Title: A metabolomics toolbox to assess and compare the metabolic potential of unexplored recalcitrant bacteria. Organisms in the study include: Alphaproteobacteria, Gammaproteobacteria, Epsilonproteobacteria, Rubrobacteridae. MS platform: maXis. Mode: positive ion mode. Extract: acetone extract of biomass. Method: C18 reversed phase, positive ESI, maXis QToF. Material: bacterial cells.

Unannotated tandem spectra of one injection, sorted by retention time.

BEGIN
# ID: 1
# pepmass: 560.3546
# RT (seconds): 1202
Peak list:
89.0598 | 9
133.0865 | 6
309.2796 | 49
310.2827 | 16
560.3538 | 999
END

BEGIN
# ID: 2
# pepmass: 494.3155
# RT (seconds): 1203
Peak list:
89.0600 | 12
133.0866 | 8
309.2801 | 39
310.2839 | 11
494.3149 | 999
END

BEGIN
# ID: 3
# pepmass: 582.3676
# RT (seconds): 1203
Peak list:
89.0599 | 7
309.2798 | 46
310.2834 | 16
582.3676 | 999
END

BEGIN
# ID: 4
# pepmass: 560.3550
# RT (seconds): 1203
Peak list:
89.0602 | 9
133.0865 | 6
309.2800 | 53
310.2836 | 14
560.3541 | 999
END

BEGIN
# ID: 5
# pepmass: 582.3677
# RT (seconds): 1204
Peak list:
89.0597 | 7
133.0863 | 6
309.2796 | 43
310.2831 | 14
582.3671 | 999
END

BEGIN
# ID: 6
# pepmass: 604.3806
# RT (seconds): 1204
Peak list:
89.0597 | 7
133.0862 | 8
309.2797 | 46
310.2829 | 11
538.3395 | 7
604.3804 | 999
END

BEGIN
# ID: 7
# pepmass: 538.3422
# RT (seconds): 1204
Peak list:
89.0601 | 7
133.0862 | 6
309.2799 | 45
310.2832 | 10
538.3405 | 999
END

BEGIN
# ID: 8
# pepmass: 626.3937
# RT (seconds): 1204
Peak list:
89.0597 | 6
309.2797 | 36
310.2827 | 11
560.3558 | 9
560.8556 | 6
624.4358 | 6
626.3935 | 999
END

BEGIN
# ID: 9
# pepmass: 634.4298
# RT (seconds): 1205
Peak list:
156.0333 | 7
237.1468 | 6
250.1425 | 35
251.1460 | 6
309.2806 | 20
407.2785 | 96
408.2816 | 24
420.2738 | 132
421.2770 | 35
422.2794 | 8
446.2888 | 21
604.3799 | 18
632.3965 | 11
632.8980 | 10
634.4307 | 999
END

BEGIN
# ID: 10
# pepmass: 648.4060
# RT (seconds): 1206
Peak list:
309.2803 | 33
310.2841 | 12
582.3665 | 11
582.8706 | 10
648.4080 | 999
END

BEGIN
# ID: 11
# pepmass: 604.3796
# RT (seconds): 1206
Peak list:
309.2800 | 41
310.2836 | 10
538.3398 | 6
604.3806 | 999
END

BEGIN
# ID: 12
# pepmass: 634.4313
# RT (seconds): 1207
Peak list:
250.1415 | 32
309.2791 | 8
381.2620 | 16
407.2781 | 87
408.2811 | 19
420.2728 | 111
421.2762 | 25
446.2888 | 46
447.2924 | 10
604.3810 | 8
632.3935 | 28
632.8954 | 26
634.4293 | 999
END

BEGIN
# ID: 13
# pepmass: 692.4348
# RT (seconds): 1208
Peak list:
70.0655 | 27
84.0806 | 33
115.0871 | 23
178.0146 | 23
309.2793 | 33
377.3176 | 26
398.2349 | 27
416.2459 | 53
438.2661 | 19
456.2767 | 33
626.3943 | 29
626.8946 | 28
692.4328 | 999
END

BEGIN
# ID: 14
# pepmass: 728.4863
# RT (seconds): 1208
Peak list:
446.2311 | 151
447.2357 | 31
575.5038 | 52
576.5071 | 16
692.4337 | 27
692.9346 | 34
693.4360 | 22
728.4873 | 999
END

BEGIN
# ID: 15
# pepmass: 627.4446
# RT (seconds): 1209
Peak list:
228.1608 | 21
309.2795 | 18
627.4445 | 999
END

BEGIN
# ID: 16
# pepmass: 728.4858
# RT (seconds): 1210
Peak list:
446.2316 | 155
447.2338 | 48
575.5034 | 44
576.5076 | 17
728.4877 | 999
END

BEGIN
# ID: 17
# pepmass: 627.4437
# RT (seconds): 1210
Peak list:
626.3937 | 180
626.4354 | 26
626.8950 | 122
627.3970 | 62
627.4453 | 999
627.8978 | 22
END

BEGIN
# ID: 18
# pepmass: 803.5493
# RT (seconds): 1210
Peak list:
70.0651 | 29
745.6464 | 98
746.6475 | 43
747.6608 | 44
803.5486 | 999
END

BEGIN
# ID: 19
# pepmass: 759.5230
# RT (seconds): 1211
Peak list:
86.0963 | 56
124.9999 | 35
184.0733 | 326
705.6165 | 48
759.5237 | 999
END

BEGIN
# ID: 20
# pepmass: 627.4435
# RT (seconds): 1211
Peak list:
625.3854 | 26
625.8889 | 46
627.4448 | 999
END

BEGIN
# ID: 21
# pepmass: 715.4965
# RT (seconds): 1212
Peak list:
420.2152 | 86
715.4966 | 999
END

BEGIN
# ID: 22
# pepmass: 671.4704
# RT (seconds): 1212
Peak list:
138.0220 | 140
156.0325 | 515
376.2519 | 219
377.2545 | 42
394.2632 | 100
434.2946 | 50
669.4139 | 69
669.9126 | 64
671.4695 | 999
END

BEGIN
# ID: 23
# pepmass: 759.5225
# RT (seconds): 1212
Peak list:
86.0958 | 42
125.0009 | 44
184.0735 | 349
705.6136 | 58
759.5234 | 999
END

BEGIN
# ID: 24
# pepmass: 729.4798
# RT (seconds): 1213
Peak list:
446.2314 | 257
447.2331 | 73
575.5033 | 64
727.4854 | 27
727.5957 | 28
729.4840 | 999
END

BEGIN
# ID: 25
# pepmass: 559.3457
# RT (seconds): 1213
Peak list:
87.0438 | 19
309.2800 | 32
557.3478 | 22
559.3456 | 999
END

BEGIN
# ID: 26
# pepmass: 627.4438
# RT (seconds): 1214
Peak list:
625.3849 | 209
625.8878 | 173
627.4450 | 999
END

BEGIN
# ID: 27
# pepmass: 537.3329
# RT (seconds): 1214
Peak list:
309.2794 | 19
310.2839 | 12
537.3332 | 999
END

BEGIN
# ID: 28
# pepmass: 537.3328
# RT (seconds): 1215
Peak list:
87.0448 | 11
309.2800 | 44
537.3323 | 999
END

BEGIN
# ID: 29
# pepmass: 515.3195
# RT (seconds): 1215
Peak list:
309.2805 | 25
515.3192 | 999
END

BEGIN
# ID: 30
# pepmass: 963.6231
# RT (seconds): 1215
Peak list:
681.3694 | 9
963.6229 | 999
END

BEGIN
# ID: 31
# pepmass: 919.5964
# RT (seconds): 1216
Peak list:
637.3433 | 10
919.5967 | 999
END

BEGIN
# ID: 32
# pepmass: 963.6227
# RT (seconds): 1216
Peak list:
681.3672 | 13
961.6371 | 11
963.6226 | 999
END

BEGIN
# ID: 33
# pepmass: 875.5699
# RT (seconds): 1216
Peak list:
593.3155 | 9
875.5703 | 999
END

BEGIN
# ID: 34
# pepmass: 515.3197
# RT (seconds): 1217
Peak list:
309.2794 | 20
515.3198 | 999
END

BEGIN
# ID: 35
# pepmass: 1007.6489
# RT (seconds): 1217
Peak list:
1004.6585 | 51
1005.6606 | 99
1007.6486 | 999
END

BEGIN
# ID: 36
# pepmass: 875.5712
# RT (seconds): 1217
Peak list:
875.5721 | 999
END

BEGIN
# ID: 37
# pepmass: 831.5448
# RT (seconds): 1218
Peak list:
831.5452 | 999
END

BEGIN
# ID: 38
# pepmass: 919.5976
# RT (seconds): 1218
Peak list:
917.6119 | 23
919.5979 | 999
END

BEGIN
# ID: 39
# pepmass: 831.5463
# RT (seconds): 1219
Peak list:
778.5409 | 7
831.5462 | 999
END

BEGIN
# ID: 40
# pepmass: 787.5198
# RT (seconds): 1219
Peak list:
728.4886 | 10
731.6309 | 21
787.5195 | 999
END

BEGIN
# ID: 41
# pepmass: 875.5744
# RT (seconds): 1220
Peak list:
593.3170 | 15
873.5897 | 53
875.5726 | 999
END

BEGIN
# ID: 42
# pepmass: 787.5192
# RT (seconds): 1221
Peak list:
549.4904 | 8
617.5522 | 8
728.4891 | 16
729.4945 | 8
731.6290 | 23
732.6357 | 8
733.6469 | 12
787.5190 | 999
END

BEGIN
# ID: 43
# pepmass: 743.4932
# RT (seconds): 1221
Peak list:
138.0217 | 10
156.0334 | 13
402.2669 | 9
420.2809 | 13
743.4937 | 999
END

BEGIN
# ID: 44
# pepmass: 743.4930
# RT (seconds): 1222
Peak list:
156.0335 | 14
420.2795 | 19
743.4940 | 999
END

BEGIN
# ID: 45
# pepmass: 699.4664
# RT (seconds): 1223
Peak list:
138.0224 | 16
156.0329 | 35
699.4669 | 999
END

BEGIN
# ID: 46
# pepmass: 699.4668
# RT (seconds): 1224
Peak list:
138.0222 | 17
156.0328 | 51
402.2673 | 16
418.2611 | 17
699.4661 | 999
END

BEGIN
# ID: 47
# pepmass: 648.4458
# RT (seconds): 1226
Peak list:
309.2795 | 86
434.2884 | 98
646.4545 | 60
648.4452 | 999
END

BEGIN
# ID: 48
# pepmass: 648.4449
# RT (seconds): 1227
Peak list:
434.2881 | 85
648.4464 | 999
END

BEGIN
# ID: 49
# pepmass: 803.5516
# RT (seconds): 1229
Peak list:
70.0651 | 57
110.0969 | 46
745.6451 | 122
746.6473 | 67
747.6599 | 58
803.5493 | 999
END

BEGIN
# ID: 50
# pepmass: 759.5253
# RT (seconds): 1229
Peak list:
86.0959 | 32
124.9995 | 33
184.0737 | 227
705.6124 | 52
757.5075 | 27
759.5233 | 999
END

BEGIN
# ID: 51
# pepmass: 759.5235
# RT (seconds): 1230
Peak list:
70.0653 | 21
184.0734 | 146
705.6160 | 49
759.5226 | 999
END
